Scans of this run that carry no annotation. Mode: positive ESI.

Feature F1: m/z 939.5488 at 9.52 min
ProductMz | Abund
:-: | :-:
497.1826 | 15
524.1692 | 3
556.1954 | 100
569.1996 | 7
587.2112 | 2
629.2249 | 73
661.2523 | 2

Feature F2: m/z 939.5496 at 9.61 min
ProductMz | Abund
:-: | :-:
273.9441 | 2
341.0488 | 2
497.1831 | 15
556.1953 | 100
556.2814 | 5
569.2012 | 3
629.2246 | 59
716.7567 | 3

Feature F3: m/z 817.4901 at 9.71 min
ProductMz | Abund
:-: | :-:
80.9413 | 4
81.0700 | 12
108.9282 | 5
109.8523 | 5
241.1336 | 11
242.1422 | 5
253.1342 | 8
259.1718 | 5
271.1445 | 8
311.1388 | 12
400.2006 | 17
418.2129 | 100
450.2046 | 5
470.8756 | 5
489.8630 | 6
497.2578 | 7
552.2753 | 6
553.2830 | 7
595.2907 | 40
613.3028 | 87

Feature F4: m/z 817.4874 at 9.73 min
ProductMz | Abund
:-: | :-:
81.0701 | 12
108.9475 | 5
241.1335 | 13
242.1402 | 7
255.0667 | 5
271.1433 | 9
400.2041 | 16
418.2127 | 100
511.2703 | 7
553.2794 | 8
595.2919 | 42
613.3019 | 96

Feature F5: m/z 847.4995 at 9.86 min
ProductMz | Abund
:-: | :-:
81.0699 | 7
95.0135 | 3
131.8688 | 3
147.1477 | 4
283.1442 | 8
285.1596 | 17
311.1378 | 3
353.1491 | 5
412.2047 | 4
441.0687 | 4
491.2442 | 7
583.2908 | 4
599.3240 | 17
607.2934 | 11
625.3022 | 100
643.3120 | 18

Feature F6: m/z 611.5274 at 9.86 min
ProductMz | Abund
:-: | :-:
80.1065 | 3
84.0595 | 3
90.0003 | 3
115.0866 | 34
224.1158 | 3
333.2884 | 6
351.3007 | 13
369.3123 | 6
404.1664 | 4
541.6840 | 4
611.5220 | 100

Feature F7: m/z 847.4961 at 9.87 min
ProductMz | Abund
:-: | :-:
79.9001 | 6
122.0701 | 6
285.1594 | 20
353.1461 | 6
386.9220 | 6
412.2032 | 7
476.9307 | 7
478.2034 | 7
517.0725 | 6
549.8161 | 9
582.2964 | 9
599.3229 | 21
625.3005 | 100
643.3075 | 18
653.6068 | 7

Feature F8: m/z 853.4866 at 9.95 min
ProductMz | Abund
:-: | :-:
292.8217 | 4
375.1320 | 9
432.2297 | 7
439.9010 | 4
454.2084 | 24
607.2826 | 6
649.2989 | 100
683.0497 | 5
789.1174 | 4
853.4871 | 11

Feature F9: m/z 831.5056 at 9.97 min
ProductMz | Abund
:-: | :-:
81.0700 | 12
95.0856 | 3
121.1011 | 2
160.0758 | 5
241.1340 | 2
253.1315 | 3
254.1433 | 2
255.1490 | 8
256.1573 | 3
267.1486 | 8
269.1648 | 3
285.1604 | 14
311.1385 | 12
353.1497 | 5
414.2177 | 16
432.2284 | 91
493.2595 | 5
507.2738 | 4
511.2700 | 4
525.2855 | 4
566.2880 | 4
567.2986 | 6
583.2859 | 2
584.2985 | 4
591.2980 | 3
609.3069 | 34
627.3175 | 100
813.4932 | 4

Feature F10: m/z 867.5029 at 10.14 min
ProductMz | Abund
:-: | :-:
139.8270 | 5
259.7763 | 5
567.2744 | 9
569.2888 | 13
587.2637 | 14
595.2670 | 30
613.2783 | 100
631.2887 | 43
645.3097 | 9
663.3097 | 15
867.4998 | 22

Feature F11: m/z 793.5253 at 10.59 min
ProductMz | Abund
:-: | :-:
88.8901 | 1
112.8766 | 2
355.2653 | 2
356.2467 | 2
489.2656 | 3
503.2787 | 2
551.3010 | 3
577.3186 | 6
721.5052 | 2
747.5232 | 2
749.4943 | 12
775.5140 | 28
793.5258 | 100

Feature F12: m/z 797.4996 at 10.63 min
ProductMz | Abund
:-: | :-:
92.0419 | 3
256.7628 | 3
296.7753 | 3
549.2864 | 26
575.3035 | 15
593.3118 | 100
767.7131 | 4
797.4985 | 80

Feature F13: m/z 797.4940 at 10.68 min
ProductMz | Abund
:-: | :-:
81.0703 | 4
95.0856 | 3
337.2736 | 11
338.2766 | 7
534.2609 | 3
549.2857 | 22
575.3000 | 12
578.2865 | 3
593.3121 | 100
600.5077 | 2
797.4993 | 78

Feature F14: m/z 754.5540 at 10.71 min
ProductMz | Abund
:-: | :-:
113.0599 | 8
134.8696 | 3
147.1735 | 3
391.2806 | 6
411.2501 | 4
422.9857 | 4
500.5667 | 4
559.1723 | 4
574.5563 | 12
667.4912 | 100
680.5223 | 16
754.5519 | 36

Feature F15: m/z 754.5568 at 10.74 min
ProductMz | Abund
:-: | :-:
83.0855 | 3
85.0286 | 4
113.0597 | 7
203.7733 | 3
236.1491 | 4
239.0543 | 4
278.0765 | 3
391.2792 | 4
411.2513 | 10
420.3485 | 4
424.2834 | 4
426.3614 | 3
574.5563 | 7
585.2292 | 3
605.0989 | 3
667.4918 | 100
680.5218 | 13
754.5535 | 52

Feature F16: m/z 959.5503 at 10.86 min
ProductMz | Abund
:-: | :-:
103.0150 | 3
124.0922 | 3
200.1611 | 3
460.3917 | 4
502.1983 | 4
523.2354 | 15
527.2050 | 7
530.1976 | 4
543.1932 | 4
545.2172 | 100
562.2187 | 4
563.2228 | 11
567.2197 | 11
577.2398 | 4
599.2545 | 17
605.2368 | 11
607.2231 | 4
649.2277 | 70
681.2518 | 32
959.5497 | 29

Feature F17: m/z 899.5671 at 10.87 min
ProductMz | Abund
:-: | :-:
77.9410 | 3
81.0701 | 10
93.0697 | 3
95.0856 | 4
121.1012 | 4
160.0755 | 3
228.1262 | 3
255.1487 | 5
267.1483 | 6
285.1595 | 10
311.1381 | 6
353.1508 | 6
403.1922 | 3
414.2200 | 15
432.2290 | 85
435.9624 | 3
493.2634 | 4
507.2782 | 4
520.1521 | 3
525.2905 | 3
566.2891 | 4
567.2946 | 8
584.2993 | 4
609.3079 | 37
627.3182 | 100
782.9268 | 3
850.1235 | 4
874.3470 | 3

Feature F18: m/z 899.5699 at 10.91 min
ProductMz | Abund
:-: | :-:
84.9428 | 6
256.1569 | 7
285.1589 | 13
311.1397 | 7
351.8416 | 6
414.2168 | 14
432.2285 | 79
609.3080 | 20
627.3181 | 100

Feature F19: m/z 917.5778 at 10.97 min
ProductMz | Abund
:-: | :-:
107.0107 | 6
109.8951 | 6
244.2363 | 7
521.2196 | 13
530.3446 | 7
579.2589 | 100
581.2402 | 9
638.2746 | 22
639.2819 | 80
917.5811 | 46

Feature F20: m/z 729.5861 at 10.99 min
ProductMz | Abund
:-: | :-:
77.9406 | 3
115.0368 | 10
264.8330 | 3
287.8319 | 3
337.2691 | 4
415.3027 | 5
429.3159 | 13
542.4594 | 3
634.0524 | 3
637.5359 | 26
729.5861 | 100

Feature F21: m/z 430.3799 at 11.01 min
ProductMz | Abund
:-: | :-:
121.0645 | 3
136.0886 | 4
137.0955 | 4
164.0831 | 48
165.0911 | 100
166.0940 | 3
204.1716 | 2
205.1229 | 13
242.0421 | 3
430.3804 | 97

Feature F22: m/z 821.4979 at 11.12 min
ProductMz | Abund
:-: | :-:
83.9829 | 4
85.0421 | 4
91.8647 | 6
91.8695 | 6
555.3105 | 17
566.2692 | 8
581.2903 | 26
599.2997 | 100
617.3097 | 73
821.4956 | 27

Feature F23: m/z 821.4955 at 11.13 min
ProductMz | Abund
:-: | :-:
233.1953 | 3
543.2715 | 5
555.3094 | 11
577.3185 | 3
581.2897 | 26
599.2994 | 100
617.3094 | 69
821.4965 | 26

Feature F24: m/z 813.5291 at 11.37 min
ProductMz | Abund
:-: | :-:
81.0702 | 7
83.0230 | 6
98.1173 | 6
115.9251 | 6
246.2601 | 6
323.8458 | 6
456.1711 | 6
521.2909 | 10
563.3374 | 9
565.3099 | 25
591.3315 | 46
608.3389 | 36
609.3440 | 83
769.5177 | 6
813.5282 | 100

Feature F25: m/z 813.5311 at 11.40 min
ProductMz | Abund
:-: | :-:
81.0701 | 2
369.3473 | 2
465.3041 | 2
477.2693 | 2
503.2792 | 3
515.6169 | 2
521.2940 | 12
522.2747 | 2
535.3046 | 3
537.3229 | 4
548.2781 | 2
563.3362 | 6
564.3112 | 2
565.3229 | 27
581.3490 | 3
589.9690 | 2
591.3333 | 42
608.3362 | 31
609.3435 | 70
795.5222 | 4
813.5302 | 100

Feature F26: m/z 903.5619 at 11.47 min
ProductMz | Abund
:-: | :-:
78.0720 | 4
235.0941 | 4
236.2048 | 4
390.8570 | 4
438.9116 | 4
479.2048 | 5
491.2050 | 8
521.2193 | 15
565.2446 | 100
581.2371 | 14
624.2553 | 20
625.2661 | 83
711.1382 | 6
903.5587 | 36

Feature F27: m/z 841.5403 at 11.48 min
ProductMz | Abund
:-: | :-:
89.0883 | 6
104.9924 | 16
160.9829 | 8
279.0472 | 9
327.2273 | 17
330.0624 | 7
500.9139 | 7
559.2874 | 45
647.2023 | 7
781.6199 | 7
841.5427 | 100

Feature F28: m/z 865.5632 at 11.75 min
ProductMz | Abund
:-: | :-:
122.8595 | 3
153.0795 | 4
191.8293 | 3
353.2496 | 3
549.2856 | 27
575.2982 | 9
593.3124 | 100
696.2177 | 3
861.2706 | 3
865.5602 | 60

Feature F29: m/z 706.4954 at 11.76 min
ProductMz | Abund
:-: | :-:
91.8647 | 6
327.0779 | 13
383.1400 | 23
439.2047 | 49
495.2659 | 100
551.3295 | 58
607.3916 | 56
663.4560 | 33

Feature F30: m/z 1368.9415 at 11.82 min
ProductMz | Abund
:-: | :-:
197.9340 | 3
327.0764 | 6
383.1388 | 12
439.2026 | 42
495.2659 | 100
495.3398 | 5
551.3283 | 46
607.3919 | 48
663.4540 | 81
894.9256 | 3
1024.5658 | 3

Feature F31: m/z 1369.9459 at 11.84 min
ProductMz | Abund
:-: | :-:
272.1322 | 6
352.3003 | 6
383.1417 | 23
384.1490 | 6
439.2035 | 57
440.2071 | 22
495.2660 | 100
496.2689 | 55
551.3287 | 57
552.3320 | 36
607.3924 | 52
608.3925 | 40
663.4564 | 69
664.4578 | 62
761.6653 | 6
937.2256 | 6
1031.4447 | 6

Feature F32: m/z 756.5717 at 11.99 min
ProductMz | Abund
:-: | :-:
107.8535 | 3
113.0595 | 7
142.1227 | 3
177.0780 | 4
179.0593 | 4
347.4137 | 4
391.2812 | 7
413.2654 | 6
669.5065 | 100
682.5363 | 15
697.5582 | 13
716.4301 | 4
756.5704 | 45

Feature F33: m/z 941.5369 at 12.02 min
ProductMz | Abund
:-: | :-:
91.8702 | 8
509.2015 | 5
527.2048 | 100
549.2123 | 7
559.2321 | 18
581.2420 | 26
603.2183 | 6
631.2158 | 8
663.2438 | 7
691.8528 | 5
881.5158 | 13
903.6495 | 5
941.5413 | 7

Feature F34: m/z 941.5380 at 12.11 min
ProductMz | Abund
:-: | :-:
224.0939 | 5
263.8744 | 5
522.8394 | 6
527.2053 | 100
559.2311 | 18
581.2401 | 28
663.2438 | 11
881.5165 | 11

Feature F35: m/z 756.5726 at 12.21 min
ProductMz | Abund
:-: | :-:
85.0285 | 5
113.0595 | 6
168.9267 | 4
314.7767 | 5
413.2657 | 8
413.9248 | 5
431.9004 | 4
669.5071 | 100
682.5378 | 18
697.5572 | 6
756.5731 | 50

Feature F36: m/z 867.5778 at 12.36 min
ProductMz | Abund
:-: | :-:
81.0702 | 2
451.2857 | 3
463.2485 | 7
477.2583 | 4
489.2650 | 6
507.2755 | 24
521.2913 | 12
523.3067 | 11
536.2765 | 2
549.3228 | 15
550.2922 | 4
551.3016 | 43
562.2966 | 3
565.2809 | 5
567.3318 | 4
577.3171 | 59
579.2919 | 3
594.3199 | 52
595.3278 | 100
867.5778 | 94

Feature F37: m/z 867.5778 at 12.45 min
ProductMz | Abund
:-: | :-:
81.0701 | 3
451.2867 | 2
463.2489 | 5
477.2571 | 3
489.2642 | 5
507.2757 | 17
521.2913 | 9
523.3070 | 7
549.3227 | 12
550.2914 | 4
551.3016 | 38
562.2980 | 2
565.2818 | 3
567.3344 | 4
577.3170 | 54
579.2951 | 3
594.3198 | 49
595.3278 | 98
849.5635 | 3
867.5776 | 100

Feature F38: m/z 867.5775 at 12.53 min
ProductMz | Abund
:-: | :-:
80.0557 | 5
102.9996 | 6
168.9151 | 6
232.9581 | 6
269.1157 | 8
507.2757 | 21
521.2917 | 14
523.3058 | 14
549.3234 | 15
551.3004 | 37
577.3186 | 57
594.3188 | 42
595.3275 | 87
867.5754 | 100

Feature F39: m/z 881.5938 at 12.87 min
ProductMz | Abund
:-: | :-:
79.1049 | 6
135.9844 | 5
168.1389 | 7
186.8078 | 7
271.7246 | 8
521.2918 | 14
537.3219 | 15
563.3372 | 11
565.3203 | 31
591.3351 | 48
608.3350 | 36
609.3451 | 88
817.4420 | 7
860.5795 | 8
881.5909 | 100

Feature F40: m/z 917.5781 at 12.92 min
ProductMz | Abund
:-: | :-:
111.8682 | 5
122.0517 | 5
351.1909 | 5
367.8539 | 5
504.8040 | 6
505.2228 | 8
521.2175 | 25
551.2642 | 13
579.2599 | 100
581.2369 | 14
607.2570 | 10
629.5844 | 6
638.2743 | 21
639.2811 | 84
750.6113 | 7
917.5784 | 41

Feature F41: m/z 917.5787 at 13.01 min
ProductMz | Abund
:-: | :-:
505.2219 | 6
506.2312 | 3
521.2177 | 21
565.2430 | 3
579.2604 | 100
581.2402 | 10
607.2552 | 9
623.2510 | 6
638.2728 | 19
639.2819 | 80
859.5341 | 4
917.5773 | 39

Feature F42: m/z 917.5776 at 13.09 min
ProductMz | Abund
:-: | :-:
314.2695 | 5
482.2462 | 6
505.2213 | 8
521.2196 | 22
579.2589 | 100
581.2390 | 21
607.2519 | 13
623.2471 | 7
638.2723 | 22
639.2808 | 73
716.9886 | 6
917.5767 | 40

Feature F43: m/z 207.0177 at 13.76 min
ProductMz | Abund
:-: | :-:
115.9641 | 100
116.9718 | 6
133.9746 | 22
148.0870 | 3
156.9907 | 4
165.1136 | 4
165.9910 | 8
184.0015 | 12
190.0974 | 2

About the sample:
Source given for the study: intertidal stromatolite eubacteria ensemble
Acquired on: Q Exactive
Preparation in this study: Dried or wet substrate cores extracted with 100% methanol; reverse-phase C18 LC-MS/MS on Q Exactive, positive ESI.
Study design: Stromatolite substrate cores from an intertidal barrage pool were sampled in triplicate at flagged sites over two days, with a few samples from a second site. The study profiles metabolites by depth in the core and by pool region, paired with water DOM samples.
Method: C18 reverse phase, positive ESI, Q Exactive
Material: stromatolite substrate core
Core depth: top
Time: day 1
Extract: methanol (100%)
Setting: Lower of pool
Project: South African (Nov 2018) and San Diego (Jan 2019) stromatolites tissue/substrate only ESI+
MassIVE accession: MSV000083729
